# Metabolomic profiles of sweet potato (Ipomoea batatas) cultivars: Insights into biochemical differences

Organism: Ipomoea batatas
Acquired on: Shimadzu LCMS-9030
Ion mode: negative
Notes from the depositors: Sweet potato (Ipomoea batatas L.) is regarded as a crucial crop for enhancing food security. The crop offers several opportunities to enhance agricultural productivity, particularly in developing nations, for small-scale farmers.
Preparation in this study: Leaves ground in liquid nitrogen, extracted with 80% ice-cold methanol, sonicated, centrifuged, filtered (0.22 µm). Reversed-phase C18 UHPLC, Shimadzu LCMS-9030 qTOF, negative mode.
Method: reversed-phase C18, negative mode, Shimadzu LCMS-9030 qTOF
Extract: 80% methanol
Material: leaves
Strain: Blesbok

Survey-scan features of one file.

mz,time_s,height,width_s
615.2930,464,1.4e3,4
581.2432,464,1.1e3,2
481.6195,465,1.7e3,2
484.1088,465,1.0e3,4
482.7977,465,1.0e3,2
457.3731,465,9.4e2,6
483.5173,465,1.9e3,2
484.0448,465,1.5e3,5
555.1731,465,1.4e3,3
607.2575,465,2.3e3,5
582.1314,465,1.4e3,2
481.8118,465,1.1e3,1
794.5194,465,9.8e2,12
582.9168,465,9.5e2,2
549.3112,465,3.1e3,11
582.4295,465,1.9e3,1
445.3569,465,1.7e3,2
484.3718,465,9.2e2,4
447.4035,466,3.0e3,2
409.2367,466,2.9e3,16
483.6163,466,1.4e3,2
555.4165,466,2.1e3,3
255.1768,466,1.2e3,4
582.0261,466,1.0e3,3
951.5015,466,2.5e3,5
793.5163,466,1.9e3,11
583.1327,466,1.5e3,2
582.8606,466,1.4e3,2
445.3900,466,1.1e3,1
582.7713,466,9.6e2,1
582.4461,467,2.9e3,1
647.2309,467,2.4e3,9
929.5189,467,1.8e3,3
659.2627,467,1.3e3,23
583.1253,467,1.1e3,3
954.5196,467,1.8e3,12
445.3358,467,1.6e3,4
337.2064,467,1.5e3,6
483.8301,467,1.4e3,2
483.6039,467,1.1e3,2
582.9079,467,9.9e2,2
445.3450,467,2.2e3,3
582.4659,467,2.0e3,2
582.1220,467,1.6e3,2
436.2562,467,1.6e3,9
445.3724,467,1.0e3,3
581.4271,468,2.0e3,5
445.4534,468,1.3e3,5
483.7791,468,1.4e3,3
952.5051,468,1.1e3,6
447.1515,468,1.6e3,3
450.1712,468,1.0e3,20
548.0905,468,1.0e3,1
481.3778,468,2.1e3,2
547.4215,468,1.8e3,11
615.1658,469,1.7e3,11
995.5659,469,1.6e3,10
483.5145,469,1.1e3,1
447.1018,469,1.2e3,1
963.3832,469,1.0e3,19
610.0926,469,1.0e3,7
564.1720,469,1.0e3,3
445.4129,469,1.6e3,1
547.4410,469,1.5e3,4
594.3975,469,1.2e3,4
481.3968,469,1.0e3,3
375.1351,469,9.8e2,4
376.1306,469,9.8e2,5
578.2186,469,9.5e2,8
786.4160,469,9.1e2,6
355.1587,469,2.5e3,4
449.0888,469,2.5e3,20
587.1708,469,1.6e3,15
445.7142,469,1.3e3,2
384.1613,469,1.1e3,5
484.4108,469,9.0e2,1
985.4829,470,1.6e3,14
445.6857,470,1.0e3,3
449.9612,470,1.0e3,2
602.1835,470,1.0e3,9
546.1790,470,2.7e3,8
374.1332,470,2.5e3,5
547.4076,470,1.3e3,2
548.4280,470,1.1e3,4
449.7403,470,1.8e3,6
517.2465,470,1.5e3,26
445.5561,470,1.3e3,2
449.0218,471,2.5e3,21
978.4365,471,2.2e3,9
547.4559,471,1.3e3,2
445.9379,471,9.9e2,2
445.3478,471,9.6e2,2
568.1508,471,3.5e3,20
448.3401,471,3.3e3,21
448.5656,471,3.1e3,18
449.5440,471,1.9e3,10
653.3029,471,1.3e3,6
445.3083,471,1.2e3,2
449.8309,471,1.1e3,13
448.7936,471,3.8e3,21
563.1729,471,1.6e3,12
445.0344,471,1.1e3,2
421.3373,471,1.5e3,7
421.7823,472,1.2e3,3
448.8566,472,3.6e3,19
601.1869,472,2.0e3,17
450.5390,472,1.4e3,10
446.8051,472,1.1e3,1
444.9616,472,9.6e2,2
920.5045,472,1.0e3,8
446.3722,472,1.0e3,2
589.1824,472,9.3e2,7
449.6619,472,2.6e3,12
449.1658,472,2.5e3,19
449.6310,472,2.4e3,19
445.3727,472,1.3e3,2
446.9459,472,1.1e3,3
450.6438,472,1.0e3,20
450.5905,472,1.0e3,20
421.5028,472,9.4e2,9
449.5173,472,1.8e3,19
450.0688,472,1.5e3,13
448.8871,473,2.5e3,13
450.0357,473,1.4e3,12
445.5096,473,1.0e3,3
444.9956,473,9.5e2,3
421.4772,473,9.2e2,2
449.5991,473,2.7e3,12
450.6169,473,1.2e3,18
449.4884,473,1.2e3,8
564.1724,473,9.7e2,4
483.3952,473,3.7e3,2
919.5014,473,3.4e3,16
449.0556,473,2.6e3,12
448.4431,473,2.1e3,11
893.4891,473,1.7e3,24
931.5340,473,2.6e3,11
479.2987,473,2.1e3,14
546.2332,473,1.5e3,15
450.5195,473,9.2e2,3
447.6519,474,2.7e3,6
449.7150,474,2.1e3,12
449.3550,474,1.9e3,2
445.9483,474,1.0e3,3
898.5226,474,2.0e3,9
895.6604,474,1.8e3,2
449.1425,474,1.8e3,12
450.1379,474,1.6e3,19
569.1528,474,1.5e3,9
449.3937,474,1.4e3,8
445.5778,474,1.1e3,2
547.0751,474,1.1e3,3
422.3591,474,2.1e3,3
446.0201,474,1.5e3,4
451.2564,474,1.3e3,13
450.5646,474,1.0e3,12
421.6222,474,9.1e2,2
447.9437,474,3.4e3,14
448.9627,474,2.2e3,6
509.2897,474,1.8e3,8
449.5663,474,1.7e3,18
896.6846,474,1.4e3,5
445.6172,474,1.1e3,2
446.9337,474,1.1e3,2
952.4235,474,9.6e2,10
449.9348,474,9.6e2,11
447.6388,475,2.8e3,14
448.4683,475,1.7e3,13
422.3859,475,1.2e3,4
448.4872,475,2.5e3,18
483.4076,475,2.2e3,3
449.7573,475,1.8e3,3
421.7603,475,1.5e3,2
895.6818,475,1.4e3,7
449.3684,475,1.3e3,17
422.1777,475,9.8e2,2
450.0045,475,1.3e3,12
451.0210,475,1.1e3,19
896.7040,475,9.6e2,3
421.8286,475,1.4e3,3
447.1037,475,1.4e3,1
483.3791,475,1.3e3,5
450.5001,475,1.1e3,6
450.1965,476,1.3e3,7
445.2938,476,1.2e3,3
421.6841,476,1.7e3,2
449.4568,476,1.1e3,13
547.4192,476,1.5e3,2
422.6079,476,1.4e3,1
421.8789,476,1.0e3,7
185.0219,476,2.3e3,17
445.1765,476,1.2e3,3
447.0456,477,1.1e3,2
449.7421,477,2.0e3,4
422.3376,477,1.5e3,2
421.8337,477,1.5e3,1
421.6673,477,1.2e3,2
422.0130,477,9.9e2,5
422.0385,477,9.6e2,4
447.1709,478,2.5e3,1
483.3989,478,1.7e3,1
961.6034,478,1.3e3,6
445.6053,478,9.7e2,3
421.7121,478,1.1e3,3
421.4580,478,2.3e3,2
447.1288,478,1.7e3,2
445.4675,478,9.3e2,2
421.4382,479,1.7e3,3
421.8034,479,1.1e3,2
449.9760,479,9.4e2,1
960.6014,479,3.2e3,8
913.5931,479,9.6e2,7
422.0630,479,9.2e2,7
422.3612,479,1.5e3,1
421.8034,479,1.1e3,2
381.1744,480,1.1e3,4
422.3888,480,1.1e3,3
583.2273,480,3.3e3,16
341.1993,480,2.0e3,8
949.5679,480,1.5e3,8
489.2802,481,1.1e3,5
532.2296,481,1.2e3,9
449.8043,481,1.2e3,6
447.0701,481,1.1e3,2
421.8273,481,1.1e3,2
134.8944,481,1.9e3,16
584.2307,481,1.0e3,12
447.4787,481,3.2e3,4
910.5324,482,2.1e3,5
505.2109,482,1.7e3,33
421.6949,482,1.6e3,1
449.7774,482,1.5e3,3
421.3332,482,1.5e3,12
445.3107,482,1.1e3,1
651.2158,482,9.6e2,20
448.4131,482,3.7e3,6
447.6384,482,2.8e3,6
449.6610,482,2.0e3,10
381.2328,482,1.4e3,5
531.1781,482,1.7e3,8
448.9386,482,1.6e3,5
421.5617,482,1.5e3,3
447.0598,482,1.3e3,2
449.7576,482,9.9e2,8
444.9509,482,9.9e2,2
564.1568,482,9.4e2,1
562.1982,482,1.5e3,6
421.4796,482,1.2e3,2
422.3847,483,1.4e3,3
990.4343,483,9.3e2,4
421.9657,483,9.0e2,7
588.1797,483,2.3e3,23
311.1689,483,1.2e3,9
449.9763,483,1.1e3,2
447.1004,483,1.0e3,2
883.5143,483,1.9e3,6
447.0734,483,1.0e3,2
572.1184,483,1.4e3,7
576.1803,483,1.2e3,11
561.1940,484,2.2e3,8
421.7052,484,1.7e3,1
529.2460,484,1.2e3,7
421.9951,484,9.7e2,2
895.6827,484,1.8e3,4
449.6015,484,1.8e3,7
421.9182,484,1.4e3,1
529.2527,484,1.1e3,4
303.2003,484,1.0e3,6
450.5181,484,9.5e2,4
564.1639,484,9.1e2,2
445.4481,484,1.3e3,6
931.5137,484,1.2e3,5
421.4728,484,1.1e3,2
608.0949,484,1.1e3,21
872.5062,484,9.6e2,7
421.6704,485,1.8e3,3
422.3915,485,1.8e3,2
421.8981,485,1.6e3,4
461.3734,485,1.5e3,4
445.3517,485,1.4e3,2
422.6092,485,1.4e3,7
421.5381,485,1.5e3,3
422.3861,485,1.4e3,2
448.4422,485,2.4e3,7
421.6848,485,2.4e3,2
519.1678,485,1.1e3,12
422.9864,485,9.6e2,9
423.0492,485,9.4e2,6
422.7610,485,9.3e2,10
448.0159,485,3.1e3,4
480.2272,485,1.9e3,5
421.6178,485,1.5e3,3
422.5629,485,1.2e3,10
461.3873,485,1.2e3,2
422.5112,485,1.1e3,6
461.4045,485,1.1e3,4
490.2567,485,1.0e3,5
447.1624,486,3.1e3,3
421.8050,486,2.4e3,1
421.7463,486,1.4e3,2
422.4119,486,9.7e2,3
422.3370,486,2.2e3,2
447.5484,486,1.5e3,1
422.6803,486,1.5e3,6
421.5893,486,1.3e3,2
422.5886,486,1.2e3,11
422.4868,486,1.2e3,9
562.1642,486,9.5e2,13
540.1366,486,2.7e3,12
421.8773,486,2.0e3,2
504.1596,486,1.8e3,8
491.2495,486,1.5e3,2
423.0937,486,1.3e3,3
444.3716,486,9.1e2,1
481.2229,486,2.5e3,5
447.6209,486,2.1e3,4
865.4639,487,2.7e3,11
421.6642,487,1.7e3,2
422.6326,487,1.3e3,9
422.4604,487,1.3e3,13
422.7324,487,1.2e3,12
959.4683,487,9.6e2,9
489.2548,487,2.1e3,4
422.3856,487,1.2e3,1
495.2739,487,1.2e3,8
423.0189,487,9.6e2,12
421.8551,487,2.1e3,1
448.3647,487,1.9e3,5
421.5874,487,1.2e3,2
422.5353,487,1.2e3,11
445.4628,487,9.5e2,2
422.3614,488,2.7e3,6
422.6585,488,1.2e3,9
421.9290,488,1.8e3,1
422.1824,488,1.2e3,5
423.0725,488,1.0e3,2
529.2542,488,9.8e2,3
421.9685,488,1.8e3,1
866.4673,489,1.3e3,9
421.9408,489,1.3e3,2
448.3797,489,1.6e3,4
447.2066,489,1.3e3,2
422.3321,489,1.7e3,2
515.1206,489,1.5e3,40
422.7089,489,1.1e3,1
422.3917,489,1.1e3,2
653.3033,489,2.8e3,10
421.6114,489,1.1e3,4
447.6076,489,1.1e3,2
490.2281,490,2.9e3,15
421.4704,490,1.7e3,2
144.9231,490,1.2e3,8
660.2594,490,9.7e2,13
421.5795,490,9.1e2,4
613.2445,490,1.9e3,9
691.1879,490,1.4e3,6
627.2385,490,9.3e2,8
448.0565,490,1.9e3,2
448.2249,490,1.7e3,2
422.0408,490,1.1e3,2
593.2691,491,2.8e3,7
519.2147,491,1.9e3,12
506.2143,491,9.2e2,22
421.9901,491,9.0e2,1
421.5207,491,1.1e3,5
659.2572,491,2.5e3,13
421.8083,491,1.1e3,2
421.5019,491,1.1e3,6
448.6664,492,1.3e3,3
421.8962,492,1.1e3,4
448.1573,492,1.1e3,4
421.9436,492,1.4e3,1
448.1165,492,9.1e2,4
422.3578,492,2.9e3,2
447.8127,492,2.3e3,1
421.6674,492,1.4e3,2
567.2119,492,1.2e3,13
448.3970,493,3.5e3,1
448.0075,493,1.2e3,1
422.3846,493,1.1e3,2
280.1768,493,1.1e3,2
421.5989,493,1.3e3,2
595.2900,493,1.0e3,20
541.3190,493,1.0e3,6
541.1958,493,9.3e2,9
421.7390,493,1.5e3,2
447.4883,493,9.1e2,2
681.2341,494,1.2e3,10
575.1719,494,1.1e3,15
448.8566,494,9.9e2,6
447.8381,494,1.1e3,4
448.0538,494,1.2e3,1
529.2555,494,1.0e3,11
447.9507,495,1.2e3,2
447.4813,495,1.9e3,2
557.2123,495,1.4e3,15
421.4316,495,1.1e3,2
421.4594,495,1.4e3,3
421.7286,496,1.3e3,2
447.6870,496,1.7e3,1
